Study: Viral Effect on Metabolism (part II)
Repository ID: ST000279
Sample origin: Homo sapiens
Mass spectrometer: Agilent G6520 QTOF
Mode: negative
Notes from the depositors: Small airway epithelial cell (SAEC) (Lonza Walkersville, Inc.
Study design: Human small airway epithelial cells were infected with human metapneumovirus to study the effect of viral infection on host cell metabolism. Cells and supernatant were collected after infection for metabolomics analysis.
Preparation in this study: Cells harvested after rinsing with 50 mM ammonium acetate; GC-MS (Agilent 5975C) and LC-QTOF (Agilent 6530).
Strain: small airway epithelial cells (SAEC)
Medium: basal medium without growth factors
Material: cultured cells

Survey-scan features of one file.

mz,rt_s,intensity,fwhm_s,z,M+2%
154.915,778,5.3e3,30,-,-
433.295,779,1.3e4,75,-,-
122.967,779,4.6e3,30,-,-
416.268,779,4.5e3,125,-,-
138.941,782,1.0e4,31,-,-
154.944,784,5.2e3,33,1,-
154.012,786,8.3e3,8,-,-
169.986,786,6.5e3,8,-,-
132.030,788,3.4e4,10,1,2
301.065,790,6.3e3,8,1,-
317.042,790,5.1e3,7,-,-
223.994,791,7.4e3,17,-,-
208.021,791,3.8e3,19,-,-
168.028,793,4.9e4,15,1,-
184.001,793,4.0e4,16,1,9
337.061,793,1.6e4,11,1,-
390.992,793,1.1e4,12,1,16
375.017,793,1.0e4,12,1,-
102.056,793,8.1e3,12,-,-
560.025,793,4.3e3,11,1,-
128.035,794,7.5e4,12,1,1
315.080,794,6.8e4,10,1,-
331.054,794,6.0e4,10,1,9
353.035,794,2.8e4,11,1,11
369.009,794,1.3e4,11,1,20
359.043,794,4.7e3,14,1,-
538.043,794,3.9e3,11,1,-
146.046,795,6.9e5,12,1,1
853.118,795,3.7e3,11,1,14
831.135,796,1.2e4,11,1,10
869.091,796,6.5e3,11,1,17
540.052,797,6.7e4,12,1,5
662.100,797,5.1e4,12,1,7
847.110,797,1.2e4,9,1,17
578.007,801,9.8e3,13,1,12
562.033,801,8.0e3,16,1,-
160.061,804,6.0e3,10,-,-
122.968,807,4.1e3,14,-,-
487.282,815,3.8e3,75,-,-
247.046,818,5.6e3,80,-,-
96.970,819,6.1e3,15,-,-
182.059,820,7.0e3,16,-,-
242.079,820,5.0e3,14,1,-
168.041,821,6.0e3,12,-,-
244.058,821,4.5e3,14,-,-
122.976,821,4.3e3,11,-,-
645.447,826,5.4e3,13,1,-
673.478,827,4.5e3,14,1,-
671.463,827,3.7e3,13,1,-
233.046,831,3.8e3,77,-,-
122.971,833,4.6e3,17,-,-
275.123,839,1.4e4,11,1,4
249.023,839,4.3e3,8,-,-
122.968,841,4.2e3,39,-,-
274.103,843,4.5e3,13,-,-
204.913,844,7.3e3,74,-,-
220.887,847,7.8e3,74,-,-
138.941,852,9.9e3,77,-,-
154.916,852,4.6e3,75,-,-
249.026,855,4.4e3,55,-,-
175.043,857,8.3e4,79,1,-
416.269,859,5.3e3,76,-,-
208.071,865,4.3e3,172,-,-
253.021,866,4.0e3,76,-,-
387.995,878,3.6e3,27,-,-
350.039,880,7.6e3,24,1,-
366.013,882,1.7e4,24,1,16
674.097,882,5.3e3,16,-,-
197.055,882,3.7e3,17,-,-
344.031,883,8.5e4,20,1,14
328.057,883,8.4e4,20,1,7
689.070,883,8.4e3,16,1,31
996.152,883,4.6e3,12,1,44
306.076,884,1.8e6,17,1,6
651.114,884,5.6e4,14,1,22
143.046,884,1.7e4,16,1,-
228.098,884,1.0e4,17,-,-
657.121,884,1.0e4,17,1,18
260.088,884,7.7e3,14,-,-
613.158,884,6.8e3,13,1,20
160.007,884,6.6e3,15,-,-
210.088,884,5.5e3,16,-,-
711.052,884,5.3e3,19,1,29
1018.136,884,3.9e3,12,1,48
1002.163,884,3.6e3,14,1,32
272.088,885,6.8e4,17,1,3
635.140,885,5.6e4,14,1,15
673.096,885,1.8e4,16,-,-
254.076,885,1.1e4,16,1,-
128.035,886,1.4e4,17,-,-
288.065,886,1.0e4,17,-,-
177.039,886,6.5e3,56,-,-
145.062,886,3.9e3,16,-,-
675.094,887,4.1e3,17,-,-
695.077,889,5.2e3,19,1,-
381.987,890,9.2e3,24,-,-
248.973,897,1.9e4,27,1,-
172.036,901,2.1e4,10,2,-
345.079,901,2.0e4,8,1,14
367.060,902,5.9e3,10,-,-
383.034,902,4.2e3,10,1,19
249.022,905,5.1e3,7,-,-
220.887,907,4.3e3,110,-,-
204.913,908,4.9e3,60,-,-
177.041,908,4.4e3,40,-,-
253.020,909,3.8e3,42,-,-
416.269,910,4.2e3,43,-,-
247.047,911,4.5e3,45,-,-
249.020,912,4.9e3,23,-,-
285.045,915,3.8e3,42,1,-
982.995,920,1.5e4,11,1,-
329.031,920,1.1e4,11,-,-
1033.988,920,5.8e3,11,1,-
1040.040,920,5.1e3,10,1,-
188.056,924,3.5e4,10,1,2
210.030,925,3.9e3,10,-,-
174.042,927,1.7e4,8,-,-
344.024,927,4.7e3,4,-,-
238.978,928,4.0e3,14,-,-
161.045,931,1.4e4,8,1,-
147.030,932,1.8e4,9,-,-
129.020,932,5.1e3,10,-,-
353.049,932,4.5e3,14,1,-
613.139,933,1.0e4,11,1,7
249.017,936,3.7e3,12,-,-
117.018,937,6.1e3,10,-,-
133.014,938,1.8e5,11,1,1
115.004,938,3.8e4,11,1,-
71.014,938,7.9e3,11,-,-
154.992,939,3.7e3,10,-,-
188.980,940,4.3e3,15,-,-
112.040,941,6.4e3,10,-,-
628.055,947,9.4e3,11,1,9
644.029,947,7.8e3,11,1,17
229.012,947,5.9e3,12,1,-
606.073,948,5.9e4,11,1,6
171.007,949,4.2e3,10,-,-
289.033,951,7.8e3,13,1,-
145.015,952,5.8e3,21,-,-
265.042,953,5.6e4,12,-,-
603.002,954,1.4e4,12,1,15
96.970,954,5.9e3,14,-,-
264.039,954,3.8e3,12,-,-
565.046,955,1.2e5,11,1,5
259.022,955,3.6e4,12,1,-
587.028,955,1.6e4,11,1,8
624.984,956,3.7e3,11,1,-
664.117,961,7.6e3,11,1,8
425.079,961,5.0e3,12,1,-
323.028,970,5.2e3,12,1,-
368.036,973,5.9e3,10,-,-
346.055,974,5.9e4,11,1,2
384.010,974,5.2e3,11,1,13
165.019,979,7.6e5,17,1,1
353.027,979,1.4e4,11,1,-
202.975,979,1.1e4,12,1,11
121.030,980,6.8e5,17,1,1
187.001,980,1.5e4,14,1,-
77.040,981,4.3e4,16,1,-
588.073,990,6.0e3,11,1,-
604.068,992,4.5e3,11,1,-
174.949,1004,6.8e3,18,-,-
611.143,1009,4.4e4,12,1,13
649.099,1009,5.9e3,12,1,24
633.124,1010,8.6e3,12,1,16
305.067,1010,5.4e3,14,2,-
362.050,1025,6.2e3,12,1,-
154.947,1037,1.3e4,60,-,-
247.055,1037,5.6e3,15,-,-
581.368,1040,5.0e3,158,-,-
390.253,1040,3.9e3,155,-,-
433.295,1041,1.6e4,154,1,-
347.039,1043,4.8e3,5,-,-
121.037,1046,1.3e5,6,-,-
255.246,1046,6.5e3,6,-,-
347.056,1046,4.6e3,6,-,-
207.081,1048,2.3e4,6,1,7
77.046,1048,8.5e3,6,1,-
304.094,1048,6.6e3,6,1,-
433.316,1049,1.7e4,6,-,-
176.055,1050,6.8e3,6,-,-
119.025,1050,5.4e3,6,-,-
77.040,1053,8.4e3,272,-,-
122.033,1054,9.8e3,286,-,-
248.973,1054,3.9e3,128,-,-
138.941,1056,5.1e3,137,-,-
275.017,1064,3.8e3,14,-,-
197.040,1066,7.9e4,12,-,-
191.019,1066,3.9e4,12,1,-
116.025,1066,1.0e4,11,-,-
422.086,1067,6.2e3,10,1,-
581.368,1070,5.2e3,280,-,-
601.007,1076,8.3e3,10,1,6
579.025,1077,5.3e4,11,1,6
616.981,1077,5.5e3,11,1,18
402.994,1077,4.7e3,12,-,-
184.985,1087,5.2e3,11,-,-
402.010,1099,6.3e3,10,1,-
402.994,1115,1.3e4,12,1,4
448.002,1121,2.1e4,12,1,5
463.977,1121,1.3e4,12,1,12
503.997,1121,3.7e3,11,-,-
426.021,1122,1.7e5,11,1,3
441.039,1122,1.4e4,11,-,-
346.055,1122,4.3e3,12,1,-
390.253,1135,3.9e3,295,-,-
240.051,1153,1.2e4,9,1,-
358.017,1153,1.0e4,10,1,14
320.062,1154,7.6e4,9,1,3
302.051,1154,4.2e4,9,1,3
342.043,1154,1.5e4,10,1,-
216.051,1154,4.0e3,10,-,-
380.002,1154,3.7e3,9,-,-
338.988,1160,2.6e4,11,1,-
360.969,1160,4.6e3,12,1,-
434.297,1169,5.2e3,301,-,-
442.015,1170,1.8e4,11,1,4
408.281,1176,3.8e3,290,-,-
481.975,1181,1.4e4,11,-,-
503.953,1182,4.1e3,10,-,-
482.960,1188,2.6e4,12,1,4
504.936,1189,8.1e3,13,-,-
744.081,1195,5.7e3,10,1,8
306.076,1196,8.2e3,285,1,-
549.943,1197,7.1e3,32,-,-
587.974,1197,6.6e3,27,-,-
565.925,1197,6.5e3,33,-,-
527.962,1198,4.9e4,29,1,14
505.987,1199,1.5e5,30,1,4
516.972,1199,5.1e3,23,2,-
134.047,1199,5.0e3,26,-,-
263.475,1201,4.7e3,28,2,-
346.055,1202,3.6e3,30,-,-
543.942,1203,1.4e4,32,-,-
426.021,1206,1.4e4,31,1,-
338.989,1207,4.6e3,13,-,-
521.981,1262,3.1e4,15,1,5
543.957,1262,1.1e4,15,1,14
955.972,1270,4.2e3,12,1,38
982.995,1302,1.6e4,4,1,-
1033.987,1302,1.1e4,4,1,-
1040.038,1302,5.9e3,5,1,-
955.974,1302,4.3e3,4,1,31
210.917,1304,3.8e3,49,-,-
264.952,1334,5.4e3,12,-,-
210.919,1402,4.0e3,237,-,-
335.901,1429,4.3e3,270,-,-
396.864,1471,7.6e3,234,-,-
258.921,1472,9.2e3,343,-,-
336.898,1475,1.5e4,276,-,-
116.962,1475,4.5e3,403,-,-
208.934,1477,3.7e3,301,-,-
474.841,1485,4.7e3,214,-,-
194.939,1489,5.8e3,376,-,-
337.898,1492,4.1e3,261,-,-
233.924,1561,4.2e3,252,-,-
247.055,1575,3.7e3,57,-,-
210.920,1576,3.8e3,54,-,-
292.891,1579,1.1e4,229,-,-
310.901,1581,4.8e3,237,-,-
286.912,1583,4.4e3,257,-,-
232.924,1587,2.3e4,292,-,-
155.947,1592,6.1e3,283,-,-
154.947,1594,5.4e4,334,-,-
136.937,1594,1.6e4,305,-,-
186.975,1594,3.8e3,224,-,-
172.958,1595,8.4e4,344,-,-
173.958,1595,9.2e3,302,-,-
156.947,1597,5.2e3,264,-,-
174.956,1600,7.7e3,331,-,-
449.290,1605,5.3e3,54,-,-
315.254,1606,4.4e3,10,1,-
459.310,1606,4.3e3,71,-,-
609.350,1606,4.2e3,50,-,-
390.254,1607,6.9e3,54,-,-
408.281,1607,6.1e3,45,-,-
433.296,1609,3.3e4,46,1,-
275.220,1609,2.0e4,40,1,-
280.982,1609,7.4e3,13,1,-
407.280,1610,2.1e4,47,-,-
280.984,1610,7.4e3,21,1,-
476.335,1610,5.1e3,43,-,-
435.286,1610,5.0e3,54,-,-
235.182,1611,6.9e3,34,-,-
581.368,1612,1.1e4,52,-,-
394.975,1612,5.0e3,9,-,-
447.275,1612,4.9e3,65,-,-
591.335,1612,3.7e3,53,-,-
330.984,1613,7.5e3,18,-,-
416.269,1613,5.2e3,88,-,-
607.383,1613,4.7e3,95,-,-
461.295,1614,4.3e3,37,1,-
380.976,1615,4.7e3,13,-,-
582.370,1615,4.0e3,48,-,-
500.657,1617,4.4e3,11,-,-
281.249,1618,7.6e3,12,1,-
253.021,1619,7.9e3,150,-,-
265.149,1620,1.9e4,10,1,6
248.973,1623,6.1e4,29,1,-
514.672,1642,4.8e3,22,2,-
249.027,1655,5.5e3,34,-,-
983.995,1663,6.3e3,5,1,-
249.027,1720,6.4e3,39,-,-
249.025,1756,6.3e3,53,-,-
249.028,1768,6.3e3,10,-,-
249.027,1790,6.1e3,24,1,-
249.026,1808,6.6e3,9,-,-
249.024,1835,6.1e3,11,-,-
249.027,1888,6.8e3,80,-,-
249.029,1900,6.2e3,8,-,-
249.026,1918,6.7e3,26,-,-
249.029,1950,6.6e3,11,-,-
249.029,1999,6.2e3,11,-,-
982.992,2023,6.8e4,4,1,4
1176.235,2023,1.2e4,4,1,9
955.971,2023,1.2e4,4,1,38
996.011,2023,1.2e4,4,1,-
249.025,2080,7.1e3,25,-,-
